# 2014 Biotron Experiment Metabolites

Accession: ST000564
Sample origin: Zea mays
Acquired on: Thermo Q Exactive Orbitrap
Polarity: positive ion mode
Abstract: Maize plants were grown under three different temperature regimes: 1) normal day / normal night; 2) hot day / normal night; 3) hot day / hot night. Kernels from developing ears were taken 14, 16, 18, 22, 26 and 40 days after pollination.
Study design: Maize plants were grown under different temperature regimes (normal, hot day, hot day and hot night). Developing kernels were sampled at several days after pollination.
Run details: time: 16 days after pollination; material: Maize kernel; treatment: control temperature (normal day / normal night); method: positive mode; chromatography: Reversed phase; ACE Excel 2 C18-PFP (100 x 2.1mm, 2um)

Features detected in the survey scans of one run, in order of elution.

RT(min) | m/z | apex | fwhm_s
1.35 | 155.0431 | 5.0e4 | 6
1.36 | 380.9994 | 1.7e5 | 10
1.36 | 91.0279 | 1.5e5 | 5
1.36 | 162.1126 | 1.5e5 | 11
1.36 | 184.0580 | 5.4e4 | 6
1.36 | 202.9871 | 4.9e4 | 7
1.38 | 277.1037 | 1.6e5 | 12
1.38 | 331.1493 | 1.0e5 | 5
1.38 | 158.9717 | 5.1e4 | 6
1.39 | 324.0726 | 1.3e5 | 5
1.40 | 148.0429 | 3.0e5 | 8
1.40 | 261.0577 | 1.4e5 | 10
1.41 | 492.1908 | 3.3e5 | 8
1.41 | 265.0465 | 1.7e5 | 8
1.41 | 233.1127 | 7.7e4 | 7
1.41 | 249.0716 | 7.6e4 | 6
1.41 | 259.0817 | 5.0e4 | 5
1.42 | 444.0313 | 1.0e5 | 20
1.42 | 295.1019 | 8.5e4 | 6
1.42 | 135.0659 | 4.9e4 | 14
1.44 | 513.1204 | 5.7e4 | 7
1.44 | 266.0462 | 5.2e4 | 7
1.45 | 200.9730 | 5.2e5 | 272
1.45 | 172.9772 | 4.7e5 | 11
1.45 | 158.9768 | 4.0e5 | 7
1.45 | 155.9746 | 2.4e5 | 9
1.45 | 164.0294 | 1.4e5 | 7
1.45 | 173.9850 | 1.2e5 | 7
1.45 | 116.9865 | 1.1e5 | 8
1.45 | 149.0026 | 1.1e5 | 8
1.45 | 150.9688 | 1.0e5 | 6
1.45 | 139.0180 | 1.0e5 | 10
1.45 | 144.9812 | 9.1e4 | 10
1.45 | 172.0188 | 8.5e4 | 10
1.45 | 191.9715 | 8.2e4 | 5
1.45 | 214.9872 | 7.4e4 | 7
1.45 | 134.9966 | 7.4e4 | 10
1.45 | 132.9586 | 6.6e4 | 10
1.45 | 186.0076 | 5.5e4 | 8
1.45 | 175.9850 | 5.2e4 | 13
1.46 | 177.9566 | 3.5e5 | 10
1.46 | 149.9610 | 2.8e5 | 8
1.46 | 139.5310 | 2.2e5 | 37
1.46 | 162.9914 | 1.8e5 | 7
1.46 | 181.9930 | 1.7e5 | 8
1.46 | 177.9800 | 1.5e5 | 49
1.46 | 140.0016 | 8.8e4 | 8
1.46 | 140.5390 | 7.5e4 | 40
1.46 | 121.0077 | 7.5e4 | 7
1.46 | 212.0544 | 6.8e4 | 16
1.46 | 146.0193 | 5.6e4 | 8
1.46 | 142.9483 | 5.6e4 | 20
1.46 | 163.0178 | 5.5e4 | 3
1.46 | 156.9818 | 4.8e4 | 4
1.48 | 141.0137 | 2.3e5 | 8
1.48 | 195.9677 | 1.4e5 | 33
1.48 | 167.9709 | 1.1e5 | 7
1.48 | 94.0657 | 1.0e5 | 255
1.48 | 169.0091 | 9.3e4 | 7
1.48 | 178.9640 | 5.6e4 | 5
1.50 | 172.0401 | 3.8e5 | 8
1.50 | 234.0104 | 9.8e4 | 7
1.50 | 265.0226 | 4.8e4 | 32
1.51 | 194.0227 | 1.1e5 | 7
1.51 | 168.0247 | 5.9e4 | 63
1.52 | 196.5465 | 1.2e5 | 16
1.52 | 130.5257 | 9.0e4 | 28
1.54 | 183.9888 | 5.4e4 | 44
1.55 | 91.0280 | 2.6e5 | 20
1.55 | 89.0354 | 1.5e5 | 319
1.56 | 255.0977 | 1.3e5 | 10
1.56 | 140.0299 | 6.6e4 | 42
1.56 | 245.0767 | 5.0e4 | 8
1.58 | 142.9622 | 5.9e4 | 39
1.60 | 265.1123 | 1.6e5 | 18
1.61 | 76.0205 | 5.6e4 | 7
1.62 | 263.0871 | 1.0e5 | 12
1.62 | 142.0256 | 6.7e4 | 143
1.63 | 228.0474 | 8.2e4 | 9
1.63 | 185.9890 | 8.0e4 | 63
1.63 | 137.0598 | 7.9e4 | 60
1.63 | 160.0263 | 6.0e4 | 12
1.64 | 206.0653 | 2.2e5 | 9
1.64 | 251.0688 | 2.1e5 | 9
1.64 | 351.0671 | 1.3e5 | 11
1.64 | 157.9927 | 1.3e5 | 50
1.64 | 330.1393 | 1.1e5 | 14
1.64 | 116.5288 | 9.2e4 | 20
1.64 | 146.0302 | 8.7e4 | 71
1.64 | 174.0243 | 8.3e4 | 12
1.64 | 179.4933 | 5.3e4 | 65
1.65 | 176.0338 | 6.9e4 | 15
1.65 | 130.0338 | 6.2e4 | 10
1.67 | 150.0776 | 2.0e5 | 7
1.67 | 174.0382 | 1.2e5 | 7
1.67 | 103.5390 | 5.8e4 | 5
1.67 | 175.1190 | 4.8e4 | 12
1.68 | 179.0481 | 2.6e5 | 9
1.68 | 233.0589 | 7.0e4 | 9
1.69 | 182.5284 | 6.5e5 | 10
1.69 | 162.0764 | 4.3e5 | 11
1.69 | 173.5225 | 4.2e5 | 12
1.69 | 346.0363 | 3.1e5 | 10
1.69 | 307.0830 | 1.7e5 | 10
1.69 | 184.0582 | 1.7e5 | 9
1.69 | 352.0549 | 1.5e5 | 10
1.69 | 218.9581 | 8.4e4 | 36
1.69 | 108.5369 | 7.0e4 | 27
1.69 | 407.1137 | 6.5e4 | 7
1.69 | 615.1732 | 5.3e4 | 5
1.69 | 137.9534 | 4.8e4 | 32
1.71 | 162.0071 | 4.7e5 | 43
1.71 | 111.0395 | 1.1e5 | 18
1.71 | 347.0549 | 9.7e4 | 10
1.71 | 76.0222 | 8.6e4 | 8
1.71 | 362.0109 | 8.5e4 | 11
1.71 | 266.0753 | 8.2e4 | 9
1.71 | 133.9504 | 6.8e4 | 31
1.72 | 146.0922 | 3.6e5 | 7
1.72 | 88.9533 | 5.1e4 | 35
1.73 | 199.9875 | 5.7e4 | 41
1.73 | 103.9741 | 5.6e4 | 34
1.74 | 102.5189 | 5.2e4 | 31
1.75 | 108.9588 | 6.0e4 | 39
1.76 | 123.0555 | 4.5e5 | 8
1.76 | 244.0929 | 9.9e4 | 9
1.76 | 225.5205 | 9.7e4 | 14
1.78 | 428.0067 | 7.8e4 | 9
1.78 | 76.5160 | 4.8e4 | 36
1.79 | 211.5225 | 4.4e5 | 14
1.79 | 223.5327 | 1.3e5 | 14
1.79 | 234.5391 | 1.2e5 | 13
1.79 | 221.5077 | 8.4e4 | 9
1.79 | 446.9881 | 5.3e4 | 13
1.80 | 223.9630 | 5.5e4 | 36
1.81 | 370.0506 | 5.4e5 | 13
1.81 | 202.5179 | 2.0e5 | 11
1.81 | 222.0121 | 1.7e5 | 16
1.81 | 214.5081 | 1.1e5 | 8
1.81 | 267.9911 | 9.6e4 | 11
1.81 | 392.0355 | 9.3e4 | 16
1.81 | 193.5118 | 6.3e4 | 10
1.82 | 267.4966 | 8.4e4 | 10
1.82 | 432.0237 | 6.0e4 | 10
1.82 | 185.0238 | 5.8e4 | 66
1.82 | 212.0242 | 4.9e4 | 12
1.84 | 172.9518 | 1.5e5 | 37
1.84 | 200.9956 | 7.6e4 | 47
1.84 | 182.9614 | 5.1e4 | 42
1.84 | 201.9727 | 4.9e4 | 35
1.85 | 184.9690 | 7.2e4 | 35
1.85 | 144.9923 | 7.2e4 | 34
1.85 | 217.9599 | 7.0e4 | 34
1.85 | 170.4882 | 5.2e4 | 34
1.85 | 149.9794 | 4.9e4 | 33
1.87 | 156.0423 | 3.9e5 | 35
1.87 | 196.9324 | 6.6e4 | 37
1.87 | 232.9278 | 5.9e4 | 30
1.87 | 151.9605 | 4.8e4 | 30
1.88 | 152.9469 | 1.3e5 | 36
1.88 | 220.9350 | 6.8e4 | 15
1.88 | 117.9350 | 5.4e4 | 29
1.89 | 97.0084 | 1.6e5 | 80
1.89 | 256.9082 | 1.3e5 | 30
1.89 | 216.9196 | 7.7e4 | 39
1.89 | 174.9851 | 6.9e4 | 32
1.89 | 138.5235 | 6.6e4 | 9
1.89 | 104.5238 | 6.4e4 | 17
1.89 | 201.0369 | 6.0e4 | 9
1.89 | 212.9462 | 5.5e4 | 32
1.90 | 200.9471 | 1.8e5 | 37
1.90 | 118.1230 | 1.7e5 | 25
1.90 | 170.9577 | 1.1e5 | 14
1.90 | 123.0266 | 9.6e4 | 6
1.90 | 228.9136 | 9.0e4 | 29
1.90 | 154.9415 | 7.9e4 | 35
1.90 | 248.0316 | 7.7e4 | 7
1.90 | 231.9327 | 6.8e4 | 29
1.90 | 204.9281 | 5.4e4 | 34
1.91 | 90.9774 | 2.2e5 | 37
1.91 | 120.0240 | 2.1e5 | 67
1.91 | 229.9750 | 8.1e4 | 6
1.93 | 134.5343 | 1.6e5 | 6
1.93 | 153.0634 | 1.4e5 | 6
1.93 | 232.0131 | 6.2e4 | 5
1.93 | 111.5317 | 5.0e4 | 4
1.94 | 151.0351 | 6.0e4 | 36
1.95 | 152.0319 | 3.0e5 | 8
1.96 | 286.0893 | 6.4e4 | 8
1.96 | 189.5209 | 6.3e4 | 5
1.96 | 143.5394 | 5.2e4 | 6
1.97 | 131.0819 | 1.5e5 | 11
1.97 | 228.0847 | 1.0e5 | 6
1.97 | 198.0374 | 6.7e4 | 7
1.97 | 176.0558 | 5.3e4 | 9
1.98 | 290.1341 | 4.1e5 | 8
1.98 | 206.1025 | 1.5e5 | 6
1.98 | 157.5229 | 1.5e5 | 16
1.98 | 221.0957 | 1.4e5 | 6
1.98 | 290.0181 | 7.8e4 | 11
1.98 | 206.0266 | 6.2e4 | 14
1.98 | 175.1191 | 5.7e4 | 14
1.98 | 168.5157 | 5.6e4 | 8
1.98 | 191.0023 | 5.5e4 | 9
1.98 | 180.5156 | 5.3e4 | 3
1.98 | 183.0053 | 5.0e4 | 16
1.99 | 292.9600 | 5.7e5 | 11
1.99 | 242.9831 | 5.3e5 | 12
1.99 | 264.9645 | 4.5e5 | 11
1.99 | 169.0355 | 3.9e5 | 9
1.99 | 238.9670 | 1.5e5 | 11
1.99 | 113.5054 | 1.0e5 | 13
1.99 | 218.1019 | 1.0e5 | 7
1.99 | 164.0749 | 9.7e4 | 11
1.99 | 281.0084 | 7.3e4 | 11
1.99 | 133.5131 | 5.4e4 | 4
1.99 | 256.0124 | 5.3e4 | 9
1.99 | 320.0008 | 5.3e4 | 7
1.99 | 291.9778 | 5.1e4 | 6
1.99 | 520.9832 | 4.9e4 | 6
2.00 | 111.0085 | 6.1e5 | 9
2.00 | 214.9993 | 2.2e5 | 9
2.00 | 214.0038 | 1.9e5 | 9
2.00 | 188.0924 | 1.1e5 | 8
2.00 | 87.0081 | 1.1e5 | 7
2.00 | 291.0099 | 9.3e4 | 11
2.00 | 252.0716 | 8.8e4 | 9
2.00 | 115.9944 | 6.4e4 | 12
2.00 | 235.0030 | 6.4e4 | 11
2.00 | 189.5069 | 6.2e4 | 7
2.00 | 175.1083 | 6.2e4 | 7
2.00 | 442.9770 | 6.1e4 | 6
2.00 | 128.9812 | 6.0e4 | 6
2.00 | 115.5027 | 5.0e4 | 8
2.02 | 146.0146 | 5.7e5 | 13
2.02 | 230.9909 | 5.5e5 | 8
2.02 | 290.9819 | 4.9e5 | 11
2.02 | 155.0204 | 4.6e5 | 10
2.02 | 131.5159 | 4.2e5 | 11
2.02 | 291.9516 | 3.6e5 | 13
2.02 | 615.0372 | 2.0e5 | 6
2.02 | 124.5081 | 1.9e5 | 13
2.02 | 272.9724 | 1.7e5 | 11
2.02 | 228.9827 | 1.4e5 | 11
2.02 | 294.9602 | 1.1e5 | 11
2.02 | 180.0003 | 8.4e4 | 6
2.02 | 448.9858 | 8.0e4 | 7
2.02 | 272.1720 | 7.9e4 | 12
2.02 | 430.9988 | 7.7e4 | 5
2.02 | 297.5238 | 7.6e4 | 12
2.02 | 444.9922 | 7.6e4 | 9
2.02 | 310.0170 | 7.4e4 | 6
2.02 | 313.9980 | 7.1e4 | 10
2.02 | 120.0079 | 6.9e4 | 9
2.02 | 174.0874 | 6.5e4 | 8
2.02 | 451.0083 | 6.1e4 | 7
2.02 | 144.9814 | 5.7e4 | 17
2.02 | 249.9953 | 5.6e4 | 14
2.02 | 436.3416 | 5.5e4 | 9
2.02 | 436.9856 | 5.1e4 | 6
2.03 | 166.0265 | 6.9e5 | 9
2.03 | 287.9804 | 6.9e5 | 11
2.03 | 409.0181 | 6.1e5 | 8
2.03 | 407.0454 | 5.5e5 | 6
2.03 | 437.9745 | 4.5e5 | 8
2.03 | 219.9668 | 4.4e5 | 11
2.03 | 428.9789 | 3.2e5 | 8
2.03 | 124.9995 | 1.7e5 | 10
2.03 | 429.0233 | 1.7e5 | 8
2.03 | 204.0192 | 1.6e5 | 8
2.03 | 287.0529 | 1.3e5 | 10
2.03 | 209.0037 | 1.2e5 | 11
2.03 | 267.0019 | 1.2e5 | 10
2.03 | 192.0866 | 1.0e5 | 7
2.03 | 247.1295 | 9.7e4 | 8
2.03 | 328.9574 | 9.0e4 | 14
2.03 | 300.9679 | 9.0e4 | 11
2.03 | 169.0115 | 8.5e4 | 11
2.03 | 284.1352 | 7.9e4 | 8
2.03 | 203.0031 | 7.3e4 | 10
2.03 | 167.9965 | 6.7e4 | 11
2.03 | 260.9952 | 6.5e4 | 9
2.03 | 176.1392 | 6.0e4 | 11
2.03 | 466.9734 | 5.7e4 | 7
2.03 | 430.4912 | 5.4e4 | 4
2.04 | 143.0107 | 4.3e5 | 11
2.04 | 189.0056 | 4.2e5 | 8
2.04 | 134.0049 | 3.5e5 | 11
2.04 | 262.9979 | 2.4e5 | 11
2.04 | 132.0656 | 2.3e5 | 9
2.04 | 272.0082 | 2.2e5 | 12
2.04 | 326.9936 | 2.0e5 | 8
2.04 | 305.9670 | 1.0e5 | 10
2.04 | 152.0563 | 7.4e4 | 16
2.04 | 177.1232 | 6.7e4 | 7
2.04 | 111.0025 | 5.7e4 | 6
2.04 | 393.9826 | 5.6e4 | 5
2.04 | 182.9774 | 5.6e4 | 9
2.04 | 126.0777 | 5.3e4 | 65
2.04 | 205.0025 | 5.1e4 | 12
2.04 | 186.9912 | 4.9e4 | 13
2.06 | 248.9916 | 6.8e5 | 13
2.06 | 230.9809 | 2.8e5 | 12
2.06 | 261.0092 | 1.9e5 | 11
2.06 | 334.9810 | 1.2e5 | 8
2.06 | 269.0746 | 1.2e5 | 7
2.06 | 159.5105 | 1.1e5 | 12
2.06 | 154.0481 | 1.0e5 | 11
2.06 | 294.9966 | 8.6e4 | 9
2.06 | 312.4812 | 7.6e4 | 8
2.06 | 243.9856 | 7.0e4 | 9
2.06 | 148.0025 | 6.5e4 | 13
2.06 | 156.0769 | 6.2e4 | 11
2.06 | 247.0930 | 6.2e4 | 6
2.06 | 201.9563 | 6.0e4 | 11
2.07 | 298.9692 | 1.1e5 | 19
2.07 | 137.0095 | 8.1e4 | 14
2.07 | 186.0076 | 7.1e4 | 12
2.07 | 263.9554 | 6.7e4 | 12
2.07 | 212.1183 | 6.1e4 | 271
2.07 | 185.4963 | 6.1e4 | 13
2.07 | 293.9614 | 5.9e4 | 10
2.07 | 158.9968 | 5.6e4 | 12
2.08 | 173.9885 | 1.7e5 | 16
2.08 | 470.1434 | 8.1e4 | 15
2.09 | 187.4891 | 1.2e5 | 20
2.09 | 195.4754 | 1.0e5 | 19
2.09 | 196.4944 | 6.3e4 | 14
2.09 | 231.0281 | 5.9e4 | 10
2.09 | 231.0975 | 5.3e4 | 11
2.12 | 222.0232 | 1.0e5 | 9
2.12 | 261.0579 | 6.7e4 | 6
2.12 | 386.0471 | 5.3e4 | 14
2.13 | 106.0692 | 8.8e4 | 7
2.13 | 140.0300 | 5.2e4 | 21
2.19 | 137.0462 | 1.3e5 | 8
2.20 | 159.0279 | 1.0e5 | 9
2.20 | 191.0392 | 5.4e4 | 12
2.23 | 200.9959 | 5.2e4 | 70
2.25 | 152.9471 | 1.6e5 | 15
2.26 | 212.9464 | 6.1e4 | 15
2.26 | 223.9632 | 5.4e4 | 16
2.28 | 220.9349 | 7.9e4 | 14
2.28 | 128.9511 | 5.1e4 | 19
2.29 | 256.9083 | 1.3e5 | 18
2.29 | 204.9283 | 5.7e4 | 19
2.29 | 152.9684 | 5.1e4 | 19
2.30 | 228.9137 | 9.5e4 | 18
2.30 | 232.9273 | 7.1e4 | 11
2.30 | 176.0656 | 6.3e4 | 5
2.30 | 174.9852 | 6.2e4 | 17
2.30 | 160.0371 | 5.8e4 | 59
2.30 | 248.9005 | 5.2e4 | 12
2.31 | 176.0381 | 1.8e5 | 9
2.31 | 195.9685 | 9.9e4 | 17
2.31 | 102.5189 | 5.5e4 | 17
2.31 | 230.9092 | 5.5e4 | 14
2.31 | 188.9784 | 5.0e4 | 20
2.33 | 116.5289 | 1.2e5 | 6
2.33 | 140.9620 | 9.0e4 | 297
2.33 | 133.0995 | 8.8e4 | 8
2.33 | 372.5448 | 8.5e4 | 15
2.33 | 126.0275 | 5.6e4 | 17
2.33 | 199.9877 | 5.1e4 | 17
2.33 | 210.9504 | 4.9e4 | 15
2.34 | 157.0474 | 1.5e5 | 8
2.34 | 125.5339 | 7.9e4 | 8
2.35 | 154.0842 | 2.7e5 | 9
2.35 | 123.5366 | 9.2e4 | 5
2.35 | 131.0456 | 5.4e4 | 271
2.35 | 130.5262 | 4.8e4 | 18
2.36 | 132.1408 | 8.7e4 | 7
2.36 | 149.0812 | 5.1e4 | 7
2.37 | 171.0629 | 2.7e5 | 7
2.37 | 85.0655 | 7.6e4 | 14
2.38 | 119.5150 | 7.2e4 | 9
2.40 | 213.9802 | 6.8e5 | 10
2.40 | 138.0077 | 6.7e5 | 8
2.40 | 184.0136 | 3.1e5 | 7
2.40 | 207.0078 | 3.1e5 | 10
2.40 | 349.0083 | 2.2e5 | 7
2.40 | 99.5079 | 1.9e5 | 11
2.40 | 217.9508 | 1.4e5 | 10
2.40 | 259.0308 | 1.3e5 | 7
2.40 | 234.0202 | 1.3e5 | 6
2.40 | 187.0092 | 1.2e5 | 10
2.40 | 303.0065 | 1.1e5 | 7
2.40 | 254.9831 | 9.8e4 | 9
2.40 | 297.9920 | 7.7e4 | 6
2.40 | 250.0513 | 7.5e4 | 10
2.40 | 224.9895 | 5.7e4 | 109
2.40 | 169.0261 | 5.4e4 | 10
2.40 | 178.9843 | 4.9e4 | 8
2.41 | 216.9820 | 6.5e5 | 10
2.41 | 235.9613 | 5.9e5 | 10
2.41 | 298.9872 | 5.9e5 | 7
2.41 | 281.0240 | 5.7e5 | 7
2.41 | 290.9796 | 5.3e5 | 7
2.41 | 207.9669 | 3.0e5 | 10
2.41 | 73.0292 | 2.5e5 | 7
